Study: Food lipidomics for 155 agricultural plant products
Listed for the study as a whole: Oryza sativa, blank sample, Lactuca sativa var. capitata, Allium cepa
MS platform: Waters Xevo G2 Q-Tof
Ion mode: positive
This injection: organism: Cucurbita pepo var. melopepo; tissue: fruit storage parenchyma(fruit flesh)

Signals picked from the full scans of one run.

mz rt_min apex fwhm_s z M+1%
766.669 11.00 8.8e2 1 - -
117.091 11.00 8.3e2 3 - -
864.797 11.00 7.5e2 2 - -
797.734 11.00 7.5e2 4 - -
835.746 11.00 5.4e2 2 - -
399.341 11.01 1.6e3 4 - -
1012.910 11.01 1.2e3 2 - -
139.049 11.01 1.2e3 6 - -
768.698 11.01 1.1e3 2 - -
1014.925 11.01 6.5e2 3 - -
874.771 11.01 6.4e2 2 1 55
716.510 11.01 5.0e2 3 - -
279.157 11.01 1.5e3 3 - -
821.735 11.01 5.4e2 4 - -
207.160 11.01 5.1e2 5 - -
1012.923 11.01 1.3e3 2 - -
167.035 11.01 7.2e2 3 - -
413.270 11.01 5.7e2 5 - -
478.360 11.01 5.1e2 5 - -
291.194 11.01 4.7e2 1 - -
519.291 11.02 1.4e3 5 - -
825.770 11.02 5.2e2 2 - -
811.743 11.02 5.1e2 3 - -
902.819 11.02 4.8e2 3 - -
950.882 11.02 4.6e2 2 - -
399.346 11.03 1.3e3 3 - -
195.120 11.03 8.0e2 2 - -
433.328 11.03 6.9e2 1 - -
151.099 11.03 6.4e2 3 - -
880.844 11.03 6.1e2 2 - -
823.772 11.03 6.0e2 4 - -
179.068 11.03 5.7e2 4 - -
923.876 11.03 4.7e2 3 - -
444.406 11.03 9.5e2 8 - -
938.876 11.03 8.3e2 1 - -
820.746 11.03 6.5e2 2 - -
237.171 11.03 5.8e2 3 - -
689.496 11.04 8.3e2 2 - -
811.776 11.04 6.1e2 3 - -
809.746 11.04 5.2e2 3 - -
235.180 11.04 5.1e2 4 - -
862.796 11.04 4.7e2 3 - -
878.834 11.04 4.6e2 2 - -
241.202 11.04 1.8e3 10 - -
962.900 11.04 1.3e3 3 - -
937.902 11.04 1.2e3 2 - -
824.763 11.04 1.1e3 2 - -
114.092 11.04 1.1e3 10 - -
761.613 11.04 6.0e2 2 - -
450.354 11.04 5.8e2 3 - -
338.336 11.05 1.1e3 5 - -
865.783 11.05 7.9e2 2 - -
312.368 11.05 6.7e2 3 - -
518.299 11.05 5.3e2 5 - -
695.448 11.05 5.0e2 4 - -
413.264 11.05 8.6e2 1 - -
948.896 11.05 7.9e2 2 - -
820.738 11.05 6.5e2 4 - -
690.497 11.05 1.4e3 4 - -
850.791 11.05 9.9e2 3 - -
837.758 11.05 7.4e2 2 - -
769.704 11.05 5.5e2 3 - -
420.319 11.06 1.5e3 10 - -
690.503 11.06 1.5e3 3 - -
449.338 11.06 9.6e2 7 1 48
962.915 11.06 9.0e2 5 - -
876.787 11.06 7.7e2 3 - -
309.225 11.06 6.4e2 5 - -
864.775 11.06 5.4e2 2 - -
693.443 11.06 5.3e2 4 - -
963.904 11.06 4.9e2 2 - -
794.721 11.06 1.2e3 6 1 62
864.795 11.06 6.6e2 2 - -
806.725 11.06 6.3e2 8 - -
167.033 11.06 5.6e2 3 - -
833.736 11.06 5.5e2 2 - -
714.503 11.06 5.2e2 2 - -
875.790 11.06 4.6e2 3 - -
171.150 11.07 1.2e3 5 - -
834.756 11.07 9.9e2 2 - -
712.482 11.07 7.1e2 1 - -
780.696 11.07 6.7e2 4 - -
256.173 11.07 6.3e2 1 - -
938.917 11.07 6.1e2 2 - -
852.798 11.07 5.7e2 2 1 53
900.804 11.07 5.8e2 3 - -
838.762 11.07 5.7e2 2 - -
163.133 11.07 4.8e2 7 - -
229.197 11.08 1.2e3 2 - -
880.821 11.08 5.3e2 2 - -
866.810 11.08 8.6e2 2 - -
849.784 11.08 7.2e2 2 - -
922.877 11.08 5.9e2 4 - -
974.918 11.08 5.1e2 2 - -
371.315 11.09 1.1e3 5 - -
293.173 11.09 8.9e2 1 - -
428.379 11.09 7.0e2 8 - -
433.330 11.09 5.6e2 1 - -
963.924 11.09 5.4e2 2 - -
768.720 11.09 5.3e2 4 - -
586.536 11.09 5.2e2 3 - -
156.141 11.09 4.9e2 4 - -
978.901 11.09 4.8e2 3 - -
848.776 11.09 1.2e3 5 - -
937.875 11.09 9.1e2 3 - -
876.803 11.09 6.4e2 2 - -
710.468 11.09 5.5e2 4 - -
399.339 11.10 1.2e3 2 - -
862.770 11.10 5.3e2 2 - -
796.736 11.10 1.6e3 12 1 50
279.165 11.10 1.5e3 2 - -
393.296 11.10 7.4e2 3 - -
811.754 11.10 6.8e2 4 - -
477.368 11.10 6.2e2 9 - -
837.761 11.10 5.5e2 2 - -
872.767 11.10 5.4e2 11 - -
754.705 11.10 5.4e2 2 - -
880.849 11.10 5.1e2 2 - -
820.701 11.11 6.2e2 2 - -
156.113 11.11 5.0e2 6 - -
371.316 11.11 9.9e2 8 - -
688.483 11.12 1.2e3 3 - -
808.719 11.12 1.1e3 5 - -
171.146 11.12 9.5e2 4 - -
139.049 11.12 7.4e2 2 - -
716.536 11.12 6.0e2 3 - -
520.293 11.12 5.5e2 2 - -
877.792 11.12 5.4e2 2 - -
880.810 11.12 5.0e2 2 - -
1127.059 11.12 7.0e2 3 - -
199.166 11.12 6.8e2 4 - -
393.293 11.12 5.5e2 2 - -
179.071 11.12 5.1e2 4 - -
821.741 11.12 4.8e2 8 - -
690.507 11.13 1.3e3 4 - -
413.265 11.13 5.9e2 4 - -
838.784 11.13 5.4e2 3 - -
241.703 11.13 5.1e2 7 - -
188.958 11.13 1.7e3 14 - -
797.726 11.13 9.8e2 2 - -
689.505 11.13 8.9e2 2 - -
768.706 11.13 7.3e2 3 - -
195.123 11.13 6.5e2 6 - -
715.418 11.13 5.9e2 1 - -
839.786 11.13 5.5e2 5 - -
937.916 11.13 8.0e2 3 - -
820.730 11.13 7.8e2 9 - -
237.167 11.13 6.3e2 3 - -
293.187 11.13 6.1e2 3 - -
948.897 11.13 5.7e2 3 - -
111.091 11.13 5.5e2 1 - -
420.318 11.14 1.8e3 9 - -
519.294 11.14 1.2e3 4 - -
782.726 11.14 8.5e2 3 - -
796.717 11.14 6.6e2 6 - -
235.150 11.14 6.0e2 3 - -
806.725 11.14 5.9e2 1 - -
836.763 11.14 1.2e3 8 - -
978.849 11.14 1.2e3 3 - -
837.739 11.14 9.9e2 2 - -
979.874 11.14 8.7e2 6 - -
937.891 11.15 1.3e3 4 - -
782.714 11.15 1.1e3 7 - -
823.749 11.15 8.3e2 4 - -
874.781 11.15 5.1e2 2 - -
792.693 11.16 9.0e2 3 - -
171.153 11.16 8.6e2 2 - -
400.349 11.16 6.3e2 6 - -
712.492 11.16 5.8e2 3 1 48
875.789 11.16 5.5e2 2 - -
691.506 11.16 5.5e2 4 - -
182.191 11.16 4.6e2 10 - -
199.170 11.16 6.7e2 6 - -
837.792 11.16 4.9e2 3 - -
795.735 11.16 4.5e2 4 - -
193.148 11.17 8.8e2 2 - -
838.774 11.17 7.6e2 4 - -
139.048 11.17 6.7e2 5 - -
129.103 11.17 1.7e3 4 - -
279.158 11.17 1.4e3 6 - -
780.709 11.17 7.2e2 6 - -
309.230 11.17 6.6e2 5 - -
962.890 11.18 1.7e3 3 - -
338.340 11.18 1.1e3 4 - -
114.094 11.18 9.7e2 3 - -
193.143 11.18 9.7e2 4 - -
119.090 11.18 6.5e2 2 - -
518.297 11.18 6.0e2 2 - -
864.793 11.18 5.1e2 4 - -
393.284 11.18 4.6e2 3 - -
824.773 11.18 9.1e2 4 1 58
130.159 11.18 4.9e2 1 - -
251.186 11.19 1.7e3 19 - -
399.346 11.19 1.6e3 8 - -
338.347 11.19 9.6e2 3 - -
689.496 11.19 6.5e2 6 - -
1127.074 11.19 5.4e2 2 - -
824.762 11.19 1.1e3 5 - -
783.717 11.19 9.7e2 2 - -
806.713 11.19 8.3e2 2 - -
